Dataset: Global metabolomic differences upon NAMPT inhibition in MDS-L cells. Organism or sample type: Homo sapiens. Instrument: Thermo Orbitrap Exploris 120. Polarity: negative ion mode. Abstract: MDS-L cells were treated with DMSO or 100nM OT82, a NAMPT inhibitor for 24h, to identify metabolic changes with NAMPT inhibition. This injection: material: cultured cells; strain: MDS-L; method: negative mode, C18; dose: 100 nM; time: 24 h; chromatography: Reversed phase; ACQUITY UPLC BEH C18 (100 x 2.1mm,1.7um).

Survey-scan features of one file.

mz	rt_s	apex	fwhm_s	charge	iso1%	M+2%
678.296	156	1.2e5	1	-	-	-
405.286	156	4.1e4	4	-	-	-
114.020	156	5.9e4	8	-	-	-
171.103	156	2.2e5	4	-	-	-
657.528	156	1.1e5	1	-	-	-
301.217	156	9.7e4	2	-	-	-
156.991	156	5.9e4	9	-	-	-
240.077	156	4.6e4	5	-	-	-
399.252	156	4.3e4	4	-	-	-
489.269	156	3.6e4	4	-	-	-
187.134	156	3.4e4	3	-	-	-
331.176	156	3.3e4	4	-	-	-
421.299	156	2.8e4	2	-	-	-
748.524	157	8.9e4	19	1	32	-
287.994	157	8.2e4	22	-	-	-
137.987	157	7.2e4	16	-	-	-
182.989	157	4.0e4	3	-	-	-
405.304	157	3.9e4	3	-	-	-
73.030	157	3.8e4	5	-	-	-
455.277	157	3.4e4	3	-	-	-
228.205	157	3.4e4	2	-	-	-
80.965	157	2.9e4	3	-	-	-
735.504	157	2.8e4	2	-	-	-
294.183	157	9.2e4	2	-	-	-
157.087	157	6.8e4	10	-	-	-
243.160	157	4.6e4	4	-	-	-
189.077	157	4.6e4	2	-	-	-
802.560	157	4.1e4	2	-	-	-
451.325	157	4.0e4	4	-	-	-
704.568	157	4.0e4	4	-	-	-
213.113	157	3.7e4	2	-	-	-
116.952	157	2.8e4	2	-	-	-
71.014	157	6.8e4	4	-	-	-
868.607	157	5.9e4	15	-	-	-
612.386	157	5.8e4	12	-	-	-
590.268	157	4.0e4	5	-	-	-
137.024	157	3.1e4	5	-	-	-
158.911	157	3.0e4	2	-	-	-
317.124	157	6.3e4	9	-	-	-
569.497	157	4.1e4	3	-	-	-
513.355	157	4.0e4	2	-	-	-
239.129	157	3.7e4	2	-	-	-
285.244	158	2.1e5	3	-	-	-
239.202	158	1.5e5	3	-	-	-
210.044	158	5.1e4	5	-	-	-
117.056	158	7.5e4	6	-	-	-
146.962	158	6.1e4	12	-	-	-
303.109	158	4.9e4	7	-	-	-
118.918	158	4.5e4	4	-	-	-
179.056	158	4.3e4	2	-	-	-
122.024	158	3.2e4	2	-	-	-
203.056	158	7.3e4	38	-	-	-
243.124	158	6.3e4	4	-	-	-
586.532	158	6.0e4	21	-	-	-
80.002	158	5.0e4	12	-	-	-
241.996	158	4.7e4	5	-	-	-
711.479	158	4.3e4	4	-	-	-
227.074	158	3.7e4	4	-	-	-
521.397	158	4.9e4	1	-	-	-
96.009	158	4.9e4	4	-	-	-
289.129	158	3.9e4	3	-	-	-
116.913	158	3.7e4	6	-	-	-
211.988	158	3.2e4	2	-	-	-
337.236	158	2.9e4	3	-	-	-
241.217	159	1.8e5	3	1	17	-
534.354	159	1.2e5	16	-	-	-
571.513	159	7.2e4	3	-	-	-
517.393	159	7.2e4	2	-	-	-
221.082	159	6.8e4	4	-	-	-
257.846	159	5.4e4	5	-	-	-
479.356	159	4.8e4	9	-	-	-
446.170	159	3.9e4	3	-	-	-
513.365	159	3.7e4	3	-	-	-
239.093	159	3.5e4	4	-	-	-
101.934	159	3.0e4	1	-	-	-
372.294	159	2.7e5	12	-	-	-
117.020	159	4.7e4	4	-	-	-
495.318	159	4.2e4	5	-	-	-
130.957	159	3.0e4	2	-	-	-
275.114	159	4.6e4	3	-	-	-
171.832	159	4.0e4	6	-	-	-
687.579	159	3.6e4	3	-	-	-
169.087	159	3.4e4	4	-	-	-
197.022	159	3.0e4	3	-	-	-
229.072	160	8.3e4	9	-	-	-
157.872	160	4.9e4	2	-	-	-
501.398	160	4.8e4	9	-	-	-
66.018	160	4.8e4	11	-	-	-
269.103	160	4.7e4	10	-	-	-
405.286	160	4.1e4	2	-	-	-
180.957	160	3.6e4	2	-	-	-
911.565	160	3.5e4	4	-	-	-
73.030	160	3.4e4	2	-	-	-
254.852	160	3.2e4	2	-	-	-
93.021	160	1.6e5	124	-	-	-
429.213	160	1.3e5	2	-	-	-
760.513	160	6.1e4	7	-	-	-
779.518	160	3.9e4	2	-	-	-
536.406	160	3.7e4	5	-	-	-
221.067	160	3.5e4	6	-	-	-
865.573	160	3.3e4	2	-	-	-
217.108	160	5.5e4	16	-	-	-
257.067	160	4.6e4	10	-	-	-
677.449	160	4.3e4	4	-	-	-
345.155	160	4.2e4	9	-	-	-
521.387	160	3.6e4	3	-	-	-
116.945	160	3.4e4	3	-	-	-
323.090	160	2.9e4	2	-	-	-
329.161	160	3.9e4	6	-	-	-
269.212	160	3.6e4	2	-	-	-
116.909	160	3.0e4	4	-	-	-
590.339	161	8.0e4	2	-	-	-
311.981	161	4.5e4	2	-	-	-
535.350	161	3.8e4	3	-	-	-
369.268	161	3.1e4	3	-	-	-
487.268	161	4.7e4	7	-	-	-
417.211	161	4.4e4	7	-	-	-
116.947	161	4.2e4	3	-	-	-
378.302	161	3.4e4	4	-	-	-
233.103	161	3.4e4	2	-	-	-
138.020	161	3.1e4	2	-	-	-
117.020	161	2.8e4	2	-	-	-
159.919	161	4.6e4	1	-	-	-
223.798	161	3.4e4	1	-	-	-
145.039	161	3.0e4	4	-	-	-
161.936	161	2.9e4	2	-	-	-
425.258	161	2.9e4	8	-	-	-
169.834	161	9.4e4	9	-	-	-
323.190	162	1.2e5	2	-	-	-
128.942	162	5.3e4	14	-	-	-
301.093	162	3.9e4	4	-	-	-
634.531	162	3.9e4	1	-	-	-
538.377	162	3.1e4	2	-	-	-
143.108	162	3.1e4	2	-	-	-
309.205	162	2.3e5	2	1	19	-
701.594	162	1.6e5	5	1	64	-
635.474	162	9.0e4	2	1	52	-
287.114	162	8.3e4	7	-	-	-
802.560	162	6.1e4	4	-	-	-
295.189	162	5.7e4	2	-	-	-
580.360	162	5.0e4	10	-	-	-
367.119	162	3.7e4	1	-	-	-
129.019	162	1.3e5	40	-	-	-
714.508	162	4.3e4	3	-	-	-
327.290	162	3.7e4	2	-	-	-
538.386	162	3.0e4	2	-	-	-
862.554	162	2.8e4	2	-	-	-
136.863	162	2.7e5	3	-	-	-
119.933	162	8.8e4	18	-	-	-
465.085	162	8.2e4	1	-	-	-
68.002	162	4.3e4	16	-	-	-
467.081	162	3.9e4	1	-	-	-
211.061	162	3.7e4	2	-	-	-
104.954	162	3.7e4	6	-	-	-
315.181	162	3.6e4	1	-	-	-
429.108	163	2.0e5	2	-	-	-
299.259	163	7.5e4	3	-	-	-
773.534	163	4.3e4	1	-	-	-
239.093	163	4.2e4	5	-	-	-
221.067	163	3.8e4	2	-	-	-
136.991	163	3.7e4	9	-	-	-
83.025	163	2.3e5	1	-	-	-
243.124	163	6.5e4	5	-	-	-
169.087	163	5.1e4	6	-	-	-
160.911	163	4.0e4	3	-	-	-
173.118	163	3.1e4	3	-	-	-
303.145	163	3.1e4	4	-	-	-
199.170	163	3.0e4	2	-	-	-
95.025	163	2.9e4	3	-	-	-
341.270	164	9.4e4	2	-	-	-
631.513	164	8.3e4	2	1	60	-
598.370	164	4.5e4	2	-	-	-
513.355	164	4.3e4	2	-	-	-
659.544	164	4.2e4	1	-	-	-
387.293	164	4.0e4	4	-	-	-
116.952	164	3.6e4	8	-	-	-
442.266	164	3.6e4	4	-	-	-
433.336	164	2.9e4	6	-	-	-
301.217	164	1.9e5	2	1	19	-
201.113	164	6.7e4	6	-	-	-
303.109	164	6.7e4	5	-	-	-
289.129	164	5.2e4	14	-	-	-
271.082	164	4.9e4	15	-	-	-
147.019	164	4.1e4	16	-	-	-
166.023	164	3.8e4	5	-	-	-
213.113	164	3.3e4	5	-	-	-
180.034	164	1.7e5	35	-	-	-
149.061	164	7.7e4	3	-	-	-
175.061	164	7.7e4	6	-	-	-
315.145	164	5.1e4	20	-	-	-
168.034	164	5.0e4	8	-	-	-
269.212	164	4.6e4	4	-	-	-
185.045	164	4.4e4	4	-	-	-
269.103	164	4.1e4	2	-	-	-
320.190	164	4.0e4	4	-	-	-
155.035	164	3.7e4	2	-	-	-
445.248	164	3.6e4	4	-	-	-
255.197	164	3.5e4	2	-	-	-
409.262	164	3.4e4	2	-	-	-
583.513	164	2.4e5	4	1	46	-
535.402	164	1.2e5	6	1	39	-
551.363	164	7.4e4	14	-	-	-
393.312	164	7.4e4	2	-	-	-
614.563	164	6.3e4	4	-	-	-
335.221	164	6.2e4	4	-	-	-
740.523	164	6.1e4	5	-	-	-
155.866	164	6.0e4	4	-	-	-
299.149	164	5.7e4	5	-	-	-
179.035	164	5.3e4	16	-	-	-
285.098	164	5.2e4	21	-	-	-
817.579	164	4.7e4	17	-	-	-
677.449	164	4.4e4	12	-	-	-
223.020	164	4.2e4	11	-	-	-
711.479	164	4.0e4	4	-	-	-
571.326	164	4.0e4	7	-	-	-
570.331	164	3.8e4	4	-	-	-
227.074	164	3.6e4	6	-	-	-
653.459	164	3.0e4	2	-	-	-
365.138	164	2.8e4	2	-	-	-
593.373	165	2.7e5	50	-	-	-
128.035	165	1.6e5	14	-	-	-
297.244	165	1.1e5	4	-	-	-
321.211	165	5.5e4	10	-	-	-
100.926	165	5.4e4	13	-	-	-
507.190	165	5.3e4	2	-	-	-
299.114	165	5.0e4	5	-	-	-
113.061	165	4.9e4	15	-	-	-
404.328	165	4.4e4	15	-	-	-
134.047	165	4.2e4	11	-	-	-
315.109	165	4.1e4	8	-	-	-
378.302	165	4.0e4	2	-	-	-
211.988	165	3.9e4	2	-	-	-
98.025	165	3.9e4	5	-	-	-
158.911	165	3.8e4	5	-	-	-
189.077	165	3.7e4	7	-	-	-
457.317	165	3.6e4	2	-	-	-
671.351	165	3.5e4	4	-	-	-
221.800	165	3.1e4	4	-	-	-
197.022	165	3.0e4	3	-	-	-
160.868	165	7.2e4	2	-	-	-
704.569	165	4.0e4	7	-	-	-
343.886	165	3.8e4	8	-	-	-
285.134	165	3.7e4	7	-	-	-
223.798	165	3.5e4	4	-	-	-
116.945	165	3.4e4	3	-	-	-
99.926	165	3.0e5	3	-	-	-
143.991	165	1.3e5	26	-	-	-
671.298	165	5.6e4	6	-	-	-
199.098	165	5.4e4	13	-	-	-
136.893	165	5.3e4	20	-	-	-
248.973	165	5.0e4	16	-	-	-
450.297	165	4.5e4	18	-	-	-
455.267	165	4.5e4	6	-	-	-
116.905	165	4.2e4	3	-	-	-
317.161	165	3.7e4	7	-	-	-
165.056	165	3.4e4	3	-	-	-
211.060	165	2.8e4	2	-	-	-
243.160	165	5.5e4	8	-	-	-
146.962	165	5.1e4	24	-	-	-
117.019	165	4.7e4	16	-	-	-
538.377	165	4.6e4	2	-	-	-
269.249	165	4.1e4	8	-	-	-
118.918	165	3.6e4	7	-	-	-
417.211	165	2.9e4	1	-	-	-
145.027	166	5.4e4	9	-	-	-
137.024	166	4.9e4	8	-	-	-
199.170	166	4.0e4	6	-	-	-
117.020	166	3.4e4	4	-	-	-
349.205	166	3.3e4	3	-	-	-
343.140	166	2.9e4	3	-	-	-
210.044	166	3.9e4	3	-	-	-
122.025	166	3.5e4	3	-	-	-
136.863	166	2.7e5	2	-	-	-
613.560	166	1.1e5	23	-	-	-
173.118	166	6.1e4	2	-	-	-
156.997	166	5.5e4	10	-	-	-
122.976	166	5.0e4	53	-	-	-
301.129	166	4.8e4	9	-	-	-
874.491	166	4.7e4	23	-	-	-
360.193	166	4.7e4	1	-	-	-
242.176	166	4.4e4	14	-	-	-
144.923	166	4.4e4	3	-	-	-
678.552	166	4.1e4	4	-	-	-
160.911	166	3.6e4	5	-	-	-
116.972	167	1.3e5	29	-	-	-
367.270	167	7.4e4	3	-	-	-
451.325	167	4.5e4	2	-	-	-
83.050	167	3.8e4	4	-	-	-
211.061	167	3.8e4	2	-	-	-
701.540	167	3.4e4	5	-	-	-
421.148	167	3.6e4	5	-	-	-
329.124	167	3.1e4	3	-	-	-
68.996	167	3.3e5	82	-	-	-
172.958	167	4.4e4	2	-	-	-
392.284	167	4.0e4	8	-	-	-
327.254	167	3.4e4	4	-	-	-
888.568	167	3.1e4	2	-	-	-
259.082	167	8.1e4	31	-	-	-
116.909	167	3.6e4	9	-	-	-
279.233	168	2.2e5	2	-	-	-
114.936	168	1.1e5	5	-	-	-
280.237	168	7.8e4	1	-	-	-
411.348	168	6.4e4	2	-	-	-
609.528	168	6.0e4	1	-	-	-
329.249	168	5.8e4	2	-	-	-
180.957	168	4.6e4	3	-	-	-
171.030	168	4.3e4	14	-	-	-
269.103	168	4.3e4	7	-	-	-
272.971	168	4.0e4	2	-	-	-
513.355	168	3.8e4	4	-	-	-
239.060	168	1.1e5	2	-	-	-
223.028	168	7.9e4	2	-	-	-
469.292	168	5.6e4	4	-	-	-
355.264	168	4.8e4	1	-	-	-
79.018	168	4.5e4	5	-	-	-
302.073	168	3.8e4	3	-	-	-
116.905	168	3.4e4	2	-	-	-
215.129	168	3.0e4	2	-	-	-
215.051	168	3.0e4	2	-	-	-
227.129	168	5.0e4	16	-	-	-
229.145	168	3.8e4	6	-	-	-
513.365	168	3.3e4	8	-	-	-
99.926	168	3.0e5	4	-	-	-
323.220	168	1.0e5	3	-	-	-
317.124	168	5.6e4	2	-	-	-
521.387	168	4.4e4	17	-	-	-
261.098	168	4.4e4	8	-	-	-
313.079	168	4.3e4	2	-	-	-
442.266	168	4.2e4	2	-	-	-
118.918	168	3.5e4	3	-	-	-
96.009	168	3.1e4	2	-	-	-
221.800	168	3.1e4	3	-	-	-
715.610	169	5.5e4	2	-	-	-
481.302	169	4.3e4	7	-	-	-
185.045	169	3.9e4	2	-	-	-
201.040	169	3.6e4	8	-	-	-
865.572	169	3.6e4	5	-	-	-
189.077	169	3.2e4	2	-	-	-
501.435	169	3.0e4	2	-	-	-
535.413	169	9.3e4	2	-	-	-
116.913	169	5.0e4	2	-	-	-
612.386	169	4.9e4	12	-	-	-
128.933	169	3.7e4	1	-	-	-
345.155	169	3.7e4	8	-	-	-
222.125	169	3.5e4	2	-	-	-
116.947	169	3.4e4	5	-	-	-
285.134	169	2.8e4	2	-	-	-
598.371	169	3.3e4	2	-	-	-
97.931	169	3.1e4	2	-	-	-
126.936	170	6.6e4	8	-	-	-
75.009	170	4.2e4	7	-	-	-
521.397	170	4.0e4	4	-	-	-
130.957	170	3.6e4	3	-	-	-
832.511	170	3.4e4	4	-	-	-
122.024	170	3.0e4	8	-	-	-
207.012	170	5.0e4	15	-	-	-
467.232	170	4.7e4	7	-	-	-
740.523	170	3.9e4	2	-	-	-
158.911	170	3.8e4	3	-	-	-
802.560	170	3.7e4	5	-	-	-
169.087	170	3.6e4	2	-	-	-
299.044	170	3.3e4	2	-	-	-
68.014	170	5.4e4	15	-	-	-
207.106	170	4.5e4	14	-	-	-
301.093	170	4.1e4	5	-	-	-
221.067	170	3.8e4	5	-	-	-
223.020	170	4.5e4	14	-	-	-
538.377	170	4.2e4	3	-	-	-
202.906	170	4.1e4	4	-	-	-
141.924	170	3.9e4	9	-	-	-
229.145	170	3.4e4	2	-	-	-
408.268	170	3.0e4	2	-	-	-
653.459	170	3.0e4	3	-	-	-
112.999	171	4.3e4	2	-	-	-
239.092	171	3.3e4	2	-	-	-
317.161	171	3.1e4	2	-	-	-
340.000	171	2.8e4	4	-	-	-
731.435	171	2.8e4	2	-	-	-
365.247	171	1.3e5	2	1	24	48
179.056	171	4.3e4	17	-	-	-
393.312	171	3.7e4	4	-	-	-
172.958	171	3.4e4	2	-	-	-
299.259	171	1.3e5	3	-	-	-
479.356	171	3.9e4	4	-	-	-
82.029	171	3.3e4	3	-	-	-
405.286	171	2.9e4	4	-	-	-
257.067	171	3.7e4	4	-	-	-
96.009	171	3.4e4	2	-	-	-
136.863	172	2.7e5	32	-	-	-
115.004	172	4.9e4	13	-	-	-
392.284	172	3.3e4	2	-	-	-
234.820	172	4.7e4	2	-	-	-
185.045	172	4.3e4	3	-	-	-
116.964	172	3.3e4	6	-	-	-
276.054	172	2.9e4	1	-	-	-
84.009	172	2.8e4	4	-	-	-
571.513	172	3.3e5	2	1	39	-
213.077	172	1.0e5	4	-	-	-
227.093	172	1.0e5	4	-	-	-
305.249	172	9.0e4	2	1	33	-
